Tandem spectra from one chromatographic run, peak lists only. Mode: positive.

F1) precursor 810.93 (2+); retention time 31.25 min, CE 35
Main peaks [10-100%]: 666.19 / 679.81 / 680.51 / 722.62 / 736.66 / 737.58 / 788.13 / 1164.55 / 1165.59 | Other peaks [0-10%]: 681.54 / 727.71 / 789.19 / 793.23 / 794.13 / 994.51 / 1065.56 / 1066.50 / 1166.56 / 1221.55 / 1222.66

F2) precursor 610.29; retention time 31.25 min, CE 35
Main peaks [10-100%]: 195.16 / 365.21 / 368.30 / 397.27 / 398.30 / 436.25 / 448.29 / 449.32 / 577.40 | Other peaks [0-10%]: 174.14 / 236.14 / 366.31 / 369.27 / 399.40 / 434.32 / 450.40 / 578.33 / 591.40

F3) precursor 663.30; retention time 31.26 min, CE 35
Main peaks [10-100%]: 281.06 / 291.19 / 435.17 / 453.23 / 471.01 / 645.07 | Other peaks [0-10%]: 273.20 / 309.15 / 417.29 / 627.24

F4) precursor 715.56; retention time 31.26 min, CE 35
Main peaks [10-100%]: 534.37 / 696.46 / 697.42 | Other peaks [0-10%]: 535.49 / 551.96

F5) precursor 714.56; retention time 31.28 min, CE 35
Main peaks [10-100%]: 534.47 / 696.31 | Other peaks [0-10%]: 573.48 / 697.42

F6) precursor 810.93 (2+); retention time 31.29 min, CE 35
Main peaks [10-100%]: 665.89 / 666.55 / 679.82 / 680.58 / 722.64 / 736.66 / 737.57 / 787.98 / 1164.63 / 1165.65 | Other peaks [0-10%]: 308.31 / 681.54 / 728.16 / 788.75 / 793.26 / 994.49 / 1065.52 / 1066.57 / 1166.57 / 1221.63 / 1222.66

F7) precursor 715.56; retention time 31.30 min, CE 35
Main peaks [10-100%]: 534.37 / 696.39 / 697.37 | Other peaks [0-10%]: 535.46 / 552.02

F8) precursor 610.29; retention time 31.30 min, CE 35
Main peaks [10-100%]: 195.13 / 365.30 / 397.26 / 398.30 / 436.10 / 448.27 / 449.31 / 577.28 | Other peaks [0-10%]: 174.16 / 236.30 / 366.38 / 368.15 / 369.26 / 395.37 / 399.40 / 450.35 / 578.32

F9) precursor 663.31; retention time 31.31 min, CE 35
Main peaks [10-100%]: 281.18 / 291.34 / 435.30 / 453.28 / 470.98 / 644.82 | Other peaks [0-10%]: 245.43 / 273.38 / 417.17 / 627.28 / 645.51

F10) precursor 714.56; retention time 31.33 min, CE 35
Main peaks [10-100%]: 534.41 / 696.41 | Other peaks [0-10%]: 573.54

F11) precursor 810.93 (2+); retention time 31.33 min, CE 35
Main peaks [10-100%]: 666.20 / 680.12 / 680.99 / 722.68 / 736.37 / 737.10 / 788.20 / 793.60 / 1065.60 / 1164.64 / 1165.64 / 1221.58 / 1222.61 | Other peaks [0-10%]: 308.21 / 456.32 / 667.07 / 671.15 / 681.62 / 723.45 / 724.10 / 727.76 / 728.62 / 738.05 / 789.22 / 792.74 / 794.76 / 994.53 / 995.47 / 1066.60 / 1166.67 / 1223.64

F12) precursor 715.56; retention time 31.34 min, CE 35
Main peaks [10-100%]: 534.44 / 696.38 / 697.39 | Other peaks [0-10%]: 535.55 / 552.08 / 573.47

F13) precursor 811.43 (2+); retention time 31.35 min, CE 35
Main peaks [10-100%]: 665.82 / 666.60 / 680.03 / 681.09 / 722.70 / 736.38 / 737.08 / 787.84 / 788.63 / 793.31 / 1065.56 / 1066.42 / 1164.61 / 1165.61 / 1221.62 / 1222.66 | Other peaks [0-10%]: 308.22 / 439.38 / 657.29 / 672.29 / 727.82 / 738.00 / 794.00 / 994.47 / 995.56 / 1067.48 / 1166.60 / 1223.65

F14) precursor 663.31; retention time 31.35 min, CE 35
Main peaks [10-100%]: 291.30 / 435.17 / 453.19 / 471.13 / 645.31 | Other peaks [0-10%]: 273.21 / 281.05 / 417.30 / 469.78 / 627.11 / 644.67

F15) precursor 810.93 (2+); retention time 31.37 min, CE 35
Main peaks [10-100%]: 665.87 / 666.71 / 680.10 / 681.05 / 722.64 / 736.33 / 736.96 / 737.58 / 788.12 / 793.40 / 1065.50 / 1164.59 / 1165.63 / 1221.65 / 1222.68 | Other peaks [0-10%]: 308.31 / 538.32 / 609.51 / 671.82 / 723.60 / 727.72 / 780.36 / 994.56 / 995.65 / 1066.50 / 1166.67

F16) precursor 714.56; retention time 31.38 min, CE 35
Main peaks [10-100%]: 534.43 / 696.38 | Other peaks [0-10%]: 697.32

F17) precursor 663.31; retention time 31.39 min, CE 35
Main peaks [10-100%]: 291.25 / 435.18 / 453.13 / 471.03 | Other peaks [0-10%]: 273.25 / 281.19 / 417.17 / 472.98 / 627.21 / 644.91 / 645.61

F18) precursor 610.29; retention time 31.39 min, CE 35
Main peaks [10-100%]: 195.10 / 365.32 / 368.27 / 397.25 / 398.31 / 436.18 / 448.23 / 449.26 / 577.36 | Other peaks [0-10%]: 174.27 / 236.24 / 336.49 / 366.42 / 437.18 / 450.22 / 578.34 / 592.36

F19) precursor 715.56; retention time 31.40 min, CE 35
Main peaks [10-100%]: 534.41 / 696.43 / 697.52 | Other peaks [0-10%]: 535.49 / 552.04

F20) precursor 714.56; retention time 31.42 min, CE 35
Main peaks [10-100%]: 534.40 / 696.36

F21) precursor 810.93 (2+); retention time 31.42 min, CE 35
Main peaks [10-100%]: 666.53 / 680.07 / 681.02 / 722.67 / 736.60 / 737.61 / 1164.56 / 1165.59 | Other peaks [0-10%]: 665.85 / 727.69 / 728.62 / 787.90 / 788.62 / 793.23 / 793.99 / 994.52 / 1065.60 / 1066.65 / 1221.61 / 1222.53

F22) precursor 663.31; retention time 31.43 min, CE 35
Main peaks [10-100%]: 281.18 / 291.26 / 435.26 / 453.15 / 471.08 | Other peaks [0-10%]: 273.38 / 283.02 / 417.31 / 472.77 / 627.16 / 644.75 / 645.43

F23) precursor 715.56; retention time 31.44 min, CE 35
Main peaks [10-100%]: 534.38 / 696.43 / 697.40 | Other peaks [0-10%]: 535.52 / 552.22

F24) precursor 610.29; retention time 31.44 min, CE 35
Main peaks [10-100%]: 195.10 / 365.31 / 368.12 / 397.30 / 398.32 / 436.20 / 448.30 / 449.26 / 577.34 | Other peaks [0-10%]: 236.26 / 366.35 / 396.68 / 399.34 / 450.39 / 578.33 / 591.50

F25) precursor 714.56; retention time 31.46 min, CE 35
Main peaks [10-100%]: 534.34 / 696.38 | Other peaks [0-10%]: 573.50 / 697.42

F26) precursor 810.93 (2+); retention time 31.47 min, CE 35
Main peaks [10-100%]: 666.11 / 680.14 / 681.09 / 722.59 / 736.41 / 737.08 / 788.20 / 793.24 / 1065.58 / 1164.57 / 1165.60 / 1221.61 | Other peaks [0-10%]: 308.24 / 439.24 / 538.31 / 667.09 / 723.51 / 727.66 / 737.99 / 789.13 / 794.06 / 994.39 / 1066.60 / 1136.64 / 1166.66 / 1222.60 / 1223.66

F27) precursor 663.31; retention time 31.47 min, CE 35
Main peaks [10-100%]: 291.21 / 435.21 / 453.11 / 470.61 / 471.22 | Other peaks [0-10%]: 237.21 / 273.34 / 281.15 / 417.33 / 473.11 / 627.24 / 645.26

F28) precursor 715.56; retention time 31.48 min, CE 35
Main peaks [10-100%]: 534.40 / 696.42 / 697.39 | Other peaks [0-10%]: 535.50 / 552.24

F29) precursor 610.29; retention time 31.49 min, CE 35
Main peaks [10-100%]: 195.20 / 236.24 / 365.20 / 397.33 / 398.30 / 436.22 / 448.30 / 449.29 / 577.30 / 578.30 | Other peaks [0-10%]: 366.35 / 368.21 / 369.25 / 395.30 / 396.41 / 399.38 / 434.23 / 437.19 / 450.32 / 579.37 / 592.27

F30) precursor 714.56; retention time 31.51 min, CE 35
Main peaks [10-100%]: 534.37 / 696.41 | Other peaks [0-10%]: 552.08 / 573.57 / 697.40

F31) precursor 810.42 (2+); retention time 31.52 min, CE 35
Main peaks [10-100%]: 666.14 / 680.07 / 680.94 / 722.59 / 736.64 / 737.57 / 788.18 / 1164.60 / 1165.59 | Other peaks [0-10%]: 667.23 / 681.60 / 723.51 / 727.65 / 789.07 / 793.45 / 794.06 / 994.60 / 995.52 / 1065.54 / 1066.64 / 1166.59 / 1221.64 / 1222.57

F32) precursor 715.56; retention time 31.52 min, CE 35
Main peaks [10-100%]: 534.48 / 696.40 / 697.43 | Other peaks [0-10%]: 535.50 / 552.04

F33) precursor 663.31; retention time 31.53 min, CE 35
Main peaks [10-100%]: 291.33 / 435.14 / 453.21 / 471.21 / 645.44 | Other peaks [0-10%]: 255.18 / 273.31 / 281.13 / 309.29 / 391.29 / 417.29 / 450.92 / 470.28 / 627.25 / 644.70 / 646.31

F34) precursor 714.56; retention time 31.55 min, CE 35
Main peaks [10-100%]: 534.42 / 696.37 | Other peaks [0-10%]: 697.34

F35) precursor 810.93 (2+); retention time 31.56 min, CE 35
Main peaks [10-100%]: 665.89 / 666.64 / 680.04 / 681.02 / 722.68 / 736.62 / 737.46 / 788.15 / 1065.55 / 1164.62 / 1165.59 | Other peaks [0-10%]: 308.31 / 671.28 / 723.58 / 727.65 / 738.12 / 788.96 / 793.26 / 994.45 / 995.56 / 1066.55 / 1166.59 / 1221.63 / 1222.63

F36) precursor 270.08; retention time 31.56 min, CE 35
Main peaks [10-100%]: 107.03 / 213.15 / 237.10 / 253.17 / 254.10 / 255.09 | Other peaks [0-10%]: 118.05 / 136.08 / 137.18 / 163.14 / 214.24 / 238.22 / 239.29 / 241.14

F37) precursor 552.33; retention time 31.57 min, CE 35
Main peaks [10-100%]: 184.19 / 324.20 / 434.30 / 516.45 / 518.26 / 534.27 | Other peaks [0-10%]: 211.13 / 325.37 / 446.27 / 498.45 / 535.44

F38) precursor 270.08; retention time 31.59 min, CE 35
Main peaks [10-100%]: 213.12 / 237.06 / 253.09 / 254.17 / 255.16 | Other peaks [0-10%]: 107.04 / 118.19 / 136.07 / 214.25 / 238.11 / 241.18

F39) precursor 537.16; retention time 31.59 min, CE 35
Main peaks [10-100%]: 269.16 | Other peaks [0-10%]: 184.16 / 518.39

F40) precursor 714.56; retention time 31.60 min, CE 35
Main peaks [10-100%]: 534.43 / 696.40 | Other peaks [0-10%]: 573.45 / 697.39

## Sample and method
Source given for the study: Solanum melongena
MS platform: LTQ-FT (Thermo Fisher Scientific)
Run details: cultivar: Senryounigou; organism: Solanum melongena; tissue: peel of fruit
Data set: Comparison of metabolites among eggplant fruit tissues
